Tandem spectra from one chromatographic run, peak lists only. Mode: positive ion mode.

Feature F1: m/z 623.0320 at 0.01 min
{"peaks": [[160.033, 21], [274.933, 25], [289.945, 28], [309.958, 34], [353.955, 31], [354.944, 23], [393.973, 29], [395.971, 24], [415.976, 40], [455.987, 25], [457.982, 31], [475.993, 28], [477.987, 82], [517.991, 21], [540.008, 100], [558.019, 58], [602.144, 23], [623.028, 97]]}

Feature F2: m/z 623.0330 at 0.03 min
{"peaks": [[69.057, 25], [169.956, 24], [247.933, 21], [268.924, 23], [289.949, 39], [331.952, 39], [333.955, 30], [352.010, 25], [373.966, 23], [415.964, 20], [455.981, 18], [457.982, 23], [477.988, 60], [519.920, 31], [540.007, 100], [541.015, 39], [558.019, 31], [623.031, 89]]}

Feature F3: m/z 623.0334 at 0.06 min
{"peaks": [[105.986, 20], [246.917, 19], [248.993, 22], [269.943, 32], [351.962, 23], [373.968, 21], [393.967, 23], [413.975, 28], [415.966, 20], [435.976, 20], [475.993, 33], [477.992, 72], [540.003, 89], [541.001, 40], [558.015, 39], [602.036, 30], [620.787, 20], [623.029, 100]]}

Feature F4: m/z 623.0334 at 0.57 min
{"peaks": [[195.064, 11], [289.943, 17], [291.915, 10], [326.880, 12], [352.944, 12], [354.945, 10], [395.976, 12], [413.974, 18], [415.969, 14], [455.986, 16], [475.997, 15], [477.988, 12], [478.983, 16], [540.007, 100], [540.092, 13], [558.013, 40], [620.921, 13], [623.033, 75]]}

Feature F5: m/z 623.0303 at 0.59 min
{"peaks": [[201.034, 16], [274.973, 16], [393.978, 20], [409.870, 16], [413.975, 22], [415.982, 39], [416.042, 16], [452.200, 18], [455.830, 20], [455.983, 17], [457.988, 17], [475.993, 24], [477.992, 46], [540.007, 76], [541.011, 18], [558.020, 57], [558.142, 16], [623.032, 100]]}

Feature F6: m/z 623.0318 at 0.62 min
{"peaks": [[190.974, 17], [245.935, 25], [246.940, 20], [331.961, 24], [353.955, 31], [385.057, 17], [393.973, 21], [416.946, 14], [455.997, 16], [457.981, 15], [476.002, 45], [476.992, 16], [477.991, 65], [540.005, 100], [541.015, 22], [544.973, 18], [559.014, 16], [623.032, 70]]}

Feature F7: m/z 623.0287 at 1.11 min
{"peaks": [[135.007, 17], [147.958, 21], [170.969, 20], [186.964, 18], [211.097, 22], [289.942, 18], [336.859, 18], [367.978, 23], [393.972, 31], [413.980, 28], [475.996, 22], [477.996, 64], [478.996, 33], [519.993, 18], [529.221, 17], [540.005, 61], [558.017, 34], [623.033, 100]]}

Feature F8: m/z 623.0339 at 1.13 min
{"peaks": [[248.918, 18], [267.946, 16], [269.998, 16], [290.930, 22], [309.954, 24], [329.952, 17], [351.959, 25], [413.983, 36], [415.972, 16], [455.989, 23], [475.990, 22], [477.991, 25], [519.986, 18], [540.008, 87], [541.010, 37], [558.017, 33], [559.022, 19], [623.029, 100]]}

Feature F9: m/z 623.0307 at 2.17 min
{"peaks": [[187.023, 22], [271.968, 20], [272.929, 18], [290.928, 19], [333.946, 21], [349.973, 18], [393.974, 33], [413.975, 38], [416.948, 22], [435.980, 18], [476.998, 20], [477.996, 34], [478.083, 19], [529.084, 23], [540.010, 100], [541.008, 20], [558.015, 29], [623.033, 76]]}

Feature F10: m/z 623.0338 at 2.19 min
{"peaks": [[101.909, 14], [125.995, 15], [191.956, 16], [246.915, 18], [351.963, 21], [369.967, 15], [374.966, 14], [393.971, 31], [414.947, 14], [448.887, 14], [455.990, 22], [475.988, 34], [477.990, 37], [529.153, 16], [540.004, 65], [541.021, 17], [558.012, 46], [623.032, 100]]}

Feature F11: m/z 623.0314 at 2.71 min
{"peaks": [[201.846, 23], [206.164, 23], [274.937, 22], [331.952, 26], [349.963, 27], [353.949, 30], [354.970, 23], [393.971, 48], [395.958, 23], [415.971, 34], [455.986, 63], [476.001, 30], [477.987, 25], [495.998, 24], [540.007, 70], [541.001, 38], [558.016, 56], [623.035, 100]]}

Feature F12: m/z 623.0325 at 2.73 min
{"peaks": [[247.934, 18], [248.985, 19], [331.956, 21], [341.013, 21], [351.958, 21], [353.953, 23], [393.969, 51], [394.972, 18], [413.987, 26], [415.981, 24], [430.935, 17], [455.989, 36], [475.995, 34], [477.989, 47], [540.007, 100], [558.015, 36], [601.992, 18], [623.033, 88]]}

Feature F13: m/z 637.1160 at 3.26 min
{"peaks": [[187.041, 10], [210.869, 11], [258.210, 17], [269.071, 9], [301.075, 57], [302.077, 26], [323.055, 100], [324.059, 10], [324.092, 11], [325.049, 17], [359.026, 10], [393.011, 11], [440.958, 9], [444.006, 9], [500.959, 12], [613.142, 13], [617.092, 9], [619.099, 10]]}

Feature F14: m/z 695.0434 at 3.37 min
{"peaks": [[122.915, 6], [156.013, 16], [157.015, 6], [158.012, 6], [197.132, 7], [271.032, 100], [272.035, 22], [273.028, 15], [293.019, 10], [368.985, 6], [425.514, 6], [579.001, 34], [580.007, 9], [580.986, 8], [594.962, 11], [597.012, 23], [598.020, 8], [599.011, 9]]}

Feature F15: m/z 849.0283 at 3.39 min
{"peaks": [[126.974, 11], [293.013, 100], [294.016, 21], [308.991, 73], [309.027, 10], [309.153, 12], [309.982, 11], [309.993, 10], [311.991, 13], [314.993, 25], [315.987, 10], [578.999, 17], [598.014, 10], [601.984, 14], [618.988, 11], [619.018, 25], [644.016, 11], [755.046, 11]]}

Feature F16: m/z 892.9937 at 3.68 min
{"peaks": [[285.024, 48], [286.022, 21], [307.004, 100], [308.003, 34], [309.004, 48], [322.963, 22], [323.010, 20], [328.984, 94], [342.980, 27], [607.981, 20], [608.976, 27], [616.990, 21], [624.986, 58], [626.984, 36], [628.963, 22], [630.968, 25], [646.976, 20], [647.988, 27]]}

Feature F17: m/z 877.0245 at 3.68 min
{"peaks": [[69.914, 2], [236.247, 2], [275.042, 2], [287.015, 3], [307.004, 100], [308.005, 15], [308.696, 3], [309.001, 41], [310.004, 4], [311.011, 2], [312.139, 2], [325.017, 2], [546.983, 2], [591.029, 4], [594.999, 3], [609.980, 2], [806.863, 2], [848.110, 4]]}

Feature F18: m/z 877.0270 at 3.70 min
{"peaks": [[213.014, 11], [285.024, 8], [287.033, 11], [293.009, 8], [307.004, 100], [307.729, 9], [308.009, 16], [309.001, 30], [310.002, 11], [311.018, 12], [328.991, 17], [330.983, 10], [533.906, 9], [556.982, 9], [576.140, 9], [593.953, 9], [629.994, 10], [636.016, 9]]}

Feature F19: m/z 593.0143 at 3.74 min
{"peaks": [[115.037, 13], [115.073, 11], [157.042, 13], [164.936, 11], [215.945, 10], [254.081, 11], [287.020, 13], [305.119, 11], [307.001, 100], [308.005, 31], [308.998, 51], [354.913, 10], [358.999, 11], [384.939, 10], [402.944, 10], [460.876, 10], [482.923, 16], [488.913, 12]]}

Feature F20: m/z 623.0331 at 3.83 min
{"peaks": [[212.952, 23], [249.046, 22], [291.937, 29], [309.968, 22], [415.964, 18], [433.988, 18], [455.993, 19], [473.015, 18], [475.993, 44], [477.984, 29], [477.993, 46], [520.024, 18], [531.038, 19], [539.103, 21], [540.007, 100], [541.012, 23], [558.023, 43], [623.034, 69]]}

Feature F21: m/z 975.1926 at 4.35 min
{"peaks": [[311.086, 4], [312.079, 3], [319.980, 2], [333.061, 18], [334.095, 3], [355.046, 100], [356.047, 23], [357.048, 6], [358.051, 3], [358.104, 2], [368.031, 3], [660.097, 5], [661.106, 5], [662.104, 4], [665.109, 8], [666.110, 3], [666.144, 3], [747.038, 2]]}

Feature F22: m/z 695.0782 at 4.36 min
{"peaks": [[196.945, 13], [218.056, 15], [333.060, 30], [335.056, 11], [349.020, 19], [355.045, 11], [385.044, 25], [385.147, 25], [386.052, 18], [387.005, 19], [405.019, 12], [530.869, 11], [568.948, 11], [604.263, 12], [659.102, 100], [660.104, 30], [662.484, 11], [681.078, 16]]}

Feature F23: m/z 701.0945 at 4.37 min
{"peaks": [[184.076, 3], [333.064, 43], [334.068, 8], [335.064, 7], [354.930, 2], [355.044, 100], [356.048, 15], [357.041, 6], [358.059, 2], [358.179, 2], [367.039, 3], [385.043, 2], [391.019, 3], [451.198, 2], [489.977, 2], [507.490, 2], [659.094, 4], [681.088, 2]]}

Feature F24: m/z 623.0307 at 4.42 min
{"peaks": [[108.045, 20], [156.077, 32], [287.952, 18], [311.081, 76], [312.086, 21], [333.057, 24], [342.726, 16], [355.042, 23], [367.063, 20], [371.962, 17], [395.970, 18], [413.301, 16], [413.999, 17], [477.992, 35], [486.995, 16], [540.000, 100], [541.023, 20], [623.032, 57]]}

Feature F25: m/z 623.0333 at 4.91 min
{"peaks": [[96.925, 26], [151.010, 25], [304.963, 26], [308.762, 27], [332.948, 25], [366.918, 25], [371.004, 23], [404.938, 25], [413.981, 47], [475.988, 27], [477.989, 55], [514.977, 25], [540.002, 100], [552.319, 32], [555.167, 23], [558.013, 33], [602.010, 23], [623.031, 81]]}

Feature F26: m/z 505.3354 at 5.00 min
{"peaks": [[87.863, 10], [91.055, 10], [131.002, 10], [139.889, 10], [165.076, 12], [233.150, 13], [278.189, 11], [301.004, 9], [325.217, 10], [333.261, 9], [347.126, 11], [347.982, 8], [349.014, 11], [356.803, 9], [359.248, 9], [374.943, 10], [375.967, 8], [505.334, 100]]}

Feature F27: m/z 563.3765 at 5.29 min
{"peaks": [[172.835, 10], [172.955, 9], [175.037, 8], [198.917, 9], [260.920, 8], [279.221, 12], [280.841, 7], [310.935, 7], [326.912, 11], [350.952, 8], [371.943, 9], [418.787, 9], [441.025, 9], [443.119, 7], [446.192, 9], [484.778, 9], [505.017, 8], [563.377, 100]]}

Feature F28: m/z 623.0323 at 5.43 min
{"peaks": [[148.958, 23], [265.943, 24], [289.936, 26], [331.952, 28], [341.306, 24], [350.367, 24], [353.963, 35], [413.974, 39], [415.984, 24], [416.966, 25], [455.972, 23], [475.994, 28], [477.982, 40], [478.023, 26], [540.005, 100], [541.009, 36], [558.017, 30], [623.033, 69]]}

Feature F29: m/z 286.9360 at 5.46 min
{"peaks": [[89.080, 7], [109.066, 8], [118.920, 6], [131.002, 7], [149.009, 6], [160.856, 8], [162.010, 8], [183.150, 6], [189.119, 6], [212.108, 12], [213.103, 7], [228.932, 8], [247.105, 6], [268.098, 100], [269.101, 23], [269.149, 8], [271.139, 7], [285.155, 7]]}

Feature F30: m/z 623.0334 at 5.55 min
{"peaks": [[125.998, 9], [228.052, 8], [304.294, 10], [322.106, 100], [332.942, 8], [336.940, 10], [353.963, 10], [373.955, 12], [395.966, 14], [455.981, 9], [468.036, 8], [476.989, 9], [477.989, 12], [540.005, 30], [541.007, 11], [558.019, 9], [621.414, 16], [623.033, 27]]}

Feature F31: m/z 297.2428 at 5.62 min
{"peaks": [[125.062, 9], [131.004, 11], [155.065, 6], [156.079, 9], [168.078, 11], [176.162, 9], [184.115, 23], [187.224, 8], [211.880, 10], [211.941, 11], [212.069, 22], [212.108, 36], [240.100, 9], [266.826, 6], [268.098, 100], [272.831, 5], [286.108, 13], [288.937, 5]]}

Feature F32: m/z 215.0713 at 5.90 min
{"peaks": [[82.986, 26], [84.998, 36], [106.128, 31], [110.925, 27], [126.071, 15], [128.063, 22], [131.002, 25], [133.090, 14], [139.837, 24], [149.033, 14], [168.055, 17], [179.185, 21], [181.106, 23], [182.027, 17], [184.114, 54], [196.115, 17], [212.108, 100], [213.112, 20]]}

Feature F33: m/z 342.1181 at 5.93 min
{"peaks": [[125.832, 11], [175.097, 11], [184.120, 13], [186.090, 13], [210.087, 13], [212.112, 18], [213.105, 11], [232.040, 11], [256.094, 16], [268.097, 100], [269.100, 32], [276.088, 14], [307.976, 13], [310.977, 11], [328.098, 12], [330.038, 11], [333.114, 35], [340.312, 11]]}

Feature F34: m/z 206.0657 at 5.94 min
{"peaks": [[74.079, 27], [85.002, 25], [103.007, 42], [113.958, 45], [131.004, 36], [179.062, 28], [183.139, 29], [184.112, 93], [185.118, 100], [197.149, 21]]}

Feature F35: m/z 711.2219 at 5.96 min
{"peaks": [[204.100, 4], [268.095, 9], [336.121, 55], [336.176, 5], [337.124, 27], [338.124, 8], [371.065, 5], [388.075, 6], [398.091, 100], [398.152, 6], [399.095, 21], [400.106, 11], [402.046, 6], [416.104, 50], [417.104, 15], [418.119, 5], [439.114, 4], [711.231, 6]]}

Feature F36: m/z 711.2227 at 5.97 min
{"peaks": [[115.082, 3], [268.101, 7], [270.845, 3], [336.122, 44], [337.126, 15], [337.177, 4], [338.126, 4], [356.807, 3], [372.096, 3], [380.072, 3], [398.090, 100], [399.095, 20], [399.157, 3], [406.929, 3], [407.210, 4], [416.102, 59], [417.107, 15], [439.120, 6]]}

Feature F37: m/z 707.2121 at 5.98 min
{"peaks": [[184.075, 12], [268.097, 9], [270.106, 8], [297.189, 7], [328.081, 7], [336.123, 100], [336.203, 7], [337.123, 24], [337.171, 7], [338.124, 14], [392.074, 7], [394.076, 7], [398.091, 77], [399.100, 8], [408.084, 7], [416.103, 28], [518.036, 7], [561.994, 7]]}

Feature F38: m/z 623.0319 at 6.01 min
{"peaks": [[87.997, 17], [113.010, 17], [218.091, 14], [259.830, 15], [263.160, 17], [268.109, 21], [306.833, 18], [336.123, 60], [337.126, 27], [337.166, 15], [340.107, 15], [354.966, 22], [393.989, 21], [455.995, 21], [475.990, 21], [486.780, 17], [540.008, 25], [623.032, 100]]}

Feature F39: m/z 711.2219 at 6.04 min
{"peaks": [[99.988, 16], [202.194, 14], [224.029, 14], [237.943, 12], [245.106, 12], [258.080, 15], [309.216, 11], [336.122, 33], [337.126, 11], [363.428, 14], [364.835, 12], [386.985, 15], [398.091, 100], [399.093, 24], [416.100, 59], [417.109, 12], [419.103, 11], [425.255, 13]]}

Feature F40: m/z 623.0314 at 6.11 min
{"peaks": [[146.001, 21], [204.970, 18], [249.973, 17], [290.940, 19], [307.966, 19], [331.955, 34], [355.333, 17], [393.969, 29], [411.989, 17], [415.980, 32], [455.998, 18], [457.992, 28], [477.991, 21], [510.355, 18], [540.003, 80], [558.016, 21], [602.022, 23], [623.029, 100]]}

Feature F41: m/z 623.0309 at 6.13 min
{"peaks": [[100.950, 18], [187.945, 19], [195.081, 24], [247.940, 20], [248.977, 19], [290.927, 24], [291.937, 20], [307.028, 19], [349.963, 19], [395.964, 19], [449.148, 18], [457.985, 26], [475.997, 32], [477.983, 34], [540.006, 100], [540.062, 22], [558.018, 20], [623.028, 76]]}

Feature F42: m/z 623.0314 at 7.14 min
{"peaks": [[118.088, 20], [188.005, 18], [242.288, 18], [244.904, 18], [292.920, 20], [353.959, 23], [363.003, 19], [439.427, 18], [475.993, 40], [477.995, 28], [496.990, 19], [540.009, 91], [541.005, 19], [558.022, 33], [559.015, 30], [569.450, 18], [620.009, 19], [623.035, 100]]}

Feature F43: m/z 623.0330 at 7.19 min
{"peaks": [[182.970, 36], [188.008, 27], [242.292, 26], [289.934, 29], [331.956, 39], [367.964, 29], [395.989, 28], [413.988, 30], [415.978, 37], [455.992, 42], [475.990, 49], [477.991, 43], [540.010, 80], [558.023, 45], [574.932, 26], [620.356, 33], [620.391, 27], [623.032, 100]]}

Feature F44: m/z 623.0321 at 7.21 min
{"peaks": [[191.959, 30], [272.939, 32], [290.930, 33], [292.914, 39], [307.959, 38], [335.828, 32], [396.978, 36], [413.982, 32], [415.971, 65], [455.989, 44], [461.521, 30], [475.987, 33], [477.993, 45], [540.007, 87], [540.073, 35], [558.017, 43], [620.466, 33], [623.030, 100]]}

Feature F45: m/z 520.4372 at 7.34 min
{"peaks": [[54.003, 9], [64.000, 12], [69.059, 10], [116.105, 9], [149.026, 9], [194.204, 7], [206.179, 8], [227.140, 10], [242.286, 100], [243.286, 13], [245.078, 7], [271.178, 6], [301.143, 6], [308.765, 7], [322.317, 7], [397.342, 7], [517.331, 7], [518.462, 7]]}

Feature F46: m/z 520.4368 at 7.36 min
{"peaks": [[112.109, 14], [121.102, 10], [218.926, 12], [235.072, 10], [242.286, 100], [243.119, 8], [243.289, 35], [245.041, 8], [261.052, 11], [274.946, 11], [301.141, 8], [328.993, 8], [331.022, 8], [337.970, 9], [342.318, 14], [369.386, 10], [436.292, 13], [518.358, 9]]}

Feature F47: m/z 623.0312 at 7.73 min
{"peaks": [[126.056, 27], [176.009, 28], [206.967, 30], [246.028, 28], [264.268, 43], [340.360, 27], [351.956, 31], [381.076, 28], [394.033, 28], [457.993, 36], [477.994, 32], [478.039, 31], [540.009, 99], [541.141, 31], [558.022, 37], [619.442, 28], [620.434, 30], [623.034, 100]]}

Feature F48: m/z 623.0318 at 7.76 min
{"peaks": [[138.054, 31], [184.069, 30], [264.269, 35], [287.941, 32], [351.960, 30], [439.415, 45], [455.982, 55], [457.991, 37], [476.004, 55], [477.998, 54], [525.073, 35], [540.008, 100], [541.007, 30], [544.304, 33], [620.438, 64], [620.481, 45], [620.540, 30], [623.027, 39]]}

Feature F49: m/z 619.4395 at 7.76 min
{"peaks": [[180.970, 25], [227.986, 23], [270.181, 26], [337.173, 24], [337.831, 25], [348.903, 24], [351.958, 20], [393.970, 33], [404.147, 23], [414.961, 23], [455.986, 23], [477.989, 37], [515.069, 21], [529.615, 20], [533.066, 20], [540.006, 60], [567.877, 23], [619.433, 100]]}

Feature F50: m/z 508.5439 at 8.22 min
{"peaks": [[100.111, 10], [102.094, 10], [122.057, 12], [139.077, 15], [158.152, 10], [256.272, 9], [264.270, 12], [268.094, 12], [285.296, 10], [291.052, 11], [341.836, 12], [357.149, 11], [370.047, 9], [474.235, 14], [493.186, 12], [505.334, 10], [506.599, 11], [508.546, 100]]}

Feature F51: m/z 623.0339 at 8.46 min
{"peaks": [[128.949, 27], [155.016, 25], [202.253, 26], [264.270, 44], [282.277, 26], [309.961, 23], [333.130, 23], [341.295, 23], [366.142, 23], [393.967, 36], [435.084, 25], [439.461, 22], [477.989, 34], [493.985, 24], [539.957, 25], [540.009, 66], [560.021, 23], [623.032, 100]]}

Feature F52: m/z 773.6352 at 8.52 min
{"peaks": [[135.120, 8], [184.074, 100], [187.096, 7], [204.088, 11], [207.998, 8], [251.717, 10], [252.267, 12], [264.269, 19], [265.274, 8], [282.294, 7], [389.748, 8], [574.554, 11], [575.549, 7], [593.560, 11], [630.518, 7], [631.541, 9], [632.646, 7], [633.580, 8]]}

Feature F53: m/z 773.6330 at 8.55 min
{"peaks": [[89.097, 6], [97.988, 6], [184.075, 100], [185.072, 6], [260.288, 6], [264.270, 14], [282.283, 7], [328.312, 7], [331.286, 6], [467.103, 6], [467.180, 6], [491.352, 6], [574.550, 12], [575.505, 6], [576.565, 7], [592.567, 6], [593.562, 12], [633.573, 8]]}

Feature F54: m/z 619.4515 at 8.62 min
{"peaks": [[106.967, 53], [112.120, 54], [117.097, 100], [173.086, 50], [174.039, 49], [175.132, 50], [233.179, 60], [264.268, 74], [265.276, 48], [271.146, 39], [274.096, 59], [350.259, 66], [375.328, 54], [380.417, 50], [540.050, 39], [574.580, 50], [604.597, 62], [614.262, 60]]}

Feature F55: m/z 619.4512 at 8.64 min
{"peaks": [[117.094, 39], [175.133, 28], [217.097, 34], [229.106, 34], [233.176, 28], [242.282, 32], [264.268, 100], [282.278, 32], [291.066, 47], [341.295, 32], [357.957, 30], [365.134, 31], [458.936, 33], [502.482, 28], [539.998, 33], [549.687, 34], [562.521, 29], [617.408, 41]]}

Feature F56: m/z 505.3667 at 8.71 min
{"peaks": [[115.037, 86], [133.091, 82], [155.014, 100], [237.116, 42], [262.918, 52], [269.975, 43], [284.300, 69], [289.208, 80], [307.193, 46], [312.269, 72], [319.014, 49], [339.393, 37], [416.302, 30], [457.278, 48], [503.260, 50], [503.290, 92], [505.366, 56]]}

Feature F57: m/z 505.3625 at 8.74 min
{"peaks": [[142.157, 49], [155.009, 67], [219.182, 70], [225.104, 60], [256.275, 45], [265.144, 57], [284.301, 80], [285.299, 62], [292.295, 59], [327.023, 51], [340.360, 51], [386.181, 44], [400.236, 61], [422.432, 64], [457.274, 66], [503.279, 99], [503.312, 100], [503.548, 45]]}

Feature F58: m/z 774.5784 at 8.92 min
{"peaks": [[86.095, 6], [86.107, 8], [109.105, 6], [124.993, 6], [181.162, 6], [184.076, 100], [185.080, 11], [265.268, 8], [265.312, 6], [287.122, 7], [306.284, 7], [574.548, 12], [577.505, 7], [592.585, 11], [599.493, 6], [631.559, 7], [633.627, 7], [635.590, 7]]}

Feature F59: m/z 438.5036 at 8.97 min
{"peaks": [[79.060, 22], [93.069, 17], [102.096, 13], [149.135, 15], [185.008, 18], [186.200, 15], [195.073, 18], [197.026, 14], [197.077, 21], [199.063, 19], [201.197, 13], [214.216, 18], [223.170, 16], [240.103, 12], [349.092, 17], [379.177, 14], [399.282, 16], [438.502, 100]]}

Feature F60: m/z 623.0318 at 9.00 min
{"peaks": [[123.005, 29], [140.906, 25], [186.968, 25], [210.013, 28], [232.228, 25], [243.264, 34], [264.268, 100], [279.274, 26], [282.282, 25], [308.986, 25], [341.299, 26], [364.247, 25], [366.154, 27], [527.097, 34], [586.573, 27], [619.896, 33], [621.410, 41], [623.035, 96]]}

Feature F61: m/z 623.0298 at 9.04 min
{"peaks": [[252.264, 48], [264.269, 63], [264.322, 39], [266.271, 34], [267.128, 35], [274.943, 34], [282.281, 44], [340.358, 38], [347.945, 36], [433.990, 40], [455.991, 51], [475.992, 46], [541.026, 35], [545.357, 35], [577.657, 36], [620.589, 51], [620.658, 39], [623.031, 100]]}

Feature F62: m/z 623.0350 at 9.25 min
{"peaks": [[104.110, 20], [195.184, 17], [226.984, 14], [252.270, 16], [264.270, 100], [265.272, 16], [271.925, 15], [282.275, 18], [285.105, 16], [340.358, 32], [341.351, 18], [373.966, 20], [395.380, 14], [440.400, 15], [540.015, 39], [558.018, 18], [621.440, 14], [623.027, 69]]}

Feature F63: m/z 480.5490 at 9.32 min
{"peaks": [[98.071, 16], [143.978, 12], [167.033, 10], [177.086, 9], [184.074, 14], [219.185, 12], [226.251, 13], [241.040, 16], [284.302, 12], [299.066, 8], [301.060, 10], [325.153, 10], [341.185, 9], [355.235, 10], [373.908, 10], [416.987, 8], [464.517, 12], [480.544, 100]]}

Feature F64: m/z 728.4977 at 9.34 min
{"peaks": [[70.015, 6], [125.004, 6], [133.094, 5], [175.135, 8], [184.074, 100], [186.122, 8], [215.144, 6], [244.166, 9], [302.209, 5], [337.276, 6], [436.935, 5], [531.368, 5], [589.553, 9], [591.556, 7], [619.406, 5], [685.437, 7], [686.444, 5], [728.489, 5]]}

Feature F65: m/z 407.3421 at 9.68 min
{"peaks": [[97.107, 13], [184.076, 100], [184.109, 13], [194.124, 16], [199.038, 11], [250.117, 12], [250.174, 12], [262.129, 11], [264.268, 79], [290.304, 13], [292.309, 13], [335.158, 12], [346.323, 15], [360.229, 14], [360.285, 16], [360.325, 19], [405.222, 14], [405.367, 16]]}

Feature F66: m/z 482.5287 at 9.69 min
{"peaks": [[191.109, 12], [223.128, 11], [224.925, 11], [254.282, 18], [255.084, 11], [255.233, 15], [255.289, 13], [256.050, 14], [256.264, 13], [258.281, 12], [259.282, 11], [286.309, 12], [329.173, 11], [380.413, 14], [465.542, 20], [480.058, 12], [480.548, 100], [482.528, 48]]}

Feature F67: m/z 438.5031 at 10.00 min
{"peaks": [[91.004, 6], [123.080, 7], [131.077, 6], [189.163, 5], [201.200, 5], [214.253, 6], [215.014, 5], [215.259, 7], [223.113, 5], [242.307, 7], [244.848, 7], [257.116, 6], [279.055, 5], [300.977, 7], [364.303, 5], [365.253, 7], [392.326, 5], [438.504, 100]]}

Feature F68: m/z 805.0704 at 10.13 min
{"peaks": [[86.101, 12], [117.094, 42], [133.928, 12], [175.135, 38], [184.075, 100], [185.075, 11], [186.125, 17], [215.145, 17], [233.181, 12], [255.154, 16], [273.192, 11], [284.001, 15], [285.008, 16], [291.218, 15], [749.496, 14], [787.466, 13], [801.689, 13], [803.522, 12]]}

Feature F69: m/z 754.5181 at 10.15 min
{"peaks": [[87.045, 4], [117.093, 4], [145.090, 4], [146.985, 3], [184.075, 100], [200.123, 6], [203.131, 6], [206.143, 3], [229.142, 3], [230.152, 3], [233.174, 3], [287.189, 4], [316.707, 3], [317.202, 3], [351.239, 3], [496.336, 3], [669.471, 3], [725.567, 3]]}

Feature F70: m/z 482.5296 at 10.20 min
{"peaks": [[182.193, 14], [228.246, 13], [230.242, 13], [241.278, 11], [254.285, 24], [257.264, 19], [258.279, 24], [271.978, 11], [282.278, 12], [282.316, 19], [283.261, 11], [283.325, 11], [286.304, 16], [315.183, 12], [478.439, 11], [480.551, 95], [480.903, 11], [482.530, 100]]}

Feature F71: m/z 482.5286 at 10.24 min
{"peaks": [[97.103, 9], [160.803, 9], [213.254, 10], [221.119, 10], [227.259, 9], [229.274, 8], [254.285, 14], [256.306, 8], [258.281, 11], [268.302, 16], [278.155, 10], [282.316, 12], [344.963, 8], [451.548, 11], [464.514, 12], [465.222, 8], [480.549, 88], [482.529, 100]]}

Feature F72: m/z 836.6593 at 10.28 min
{"peaks": [[133.085, 15], [157.119, 15], [164.095, 16], [184.075, 86], [187.083, 19], [320.336, 16], [323.024, 16], [359.226, 18], [501.530, 17], [589.486, 15], [720.473, 15], [722.485, 15], [776.601, 15], [776.777, 15], [780.561, 20], [781.556, 18], [834.662, 16], [836.656, 100]]}

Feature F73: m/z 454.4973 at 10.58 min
{"peaks": [[130.073, 15], [200.166, 14], [218.185, 15], [226.249, 31], [242.282, 15], [243.292, 13], [254.283, 23], [258.286, 30], [282.312, 19], [286.317, 13], [325.361, 17], [356.285, 13], [395.161, 13], [395.383, 14], [396.427, 14], [452.473, 26], [452.516, 44], [454.498, 100]]}

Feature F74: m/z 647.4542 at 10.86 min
{"peaks": [[97.103, 14], [110.094, 15], [133.090, 15], [146.112, 14], [147.117, 33], [157.124, 16], [163.108, 17], [243.298, 16], [252.274, 19], [264.271, 37], [282.278, 15], [291.119, 16], [347.178, 25], [385.218, 20], [423.265, 19], [441.294, 20], [587.544, 14], [647.456, 100]]}

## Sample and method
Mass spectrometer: maXis
Preparation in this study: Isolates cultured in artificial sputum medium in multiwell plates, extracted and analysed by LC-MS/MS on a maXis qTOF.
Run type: pooled QC
Dataset: CF Strains ASM Media
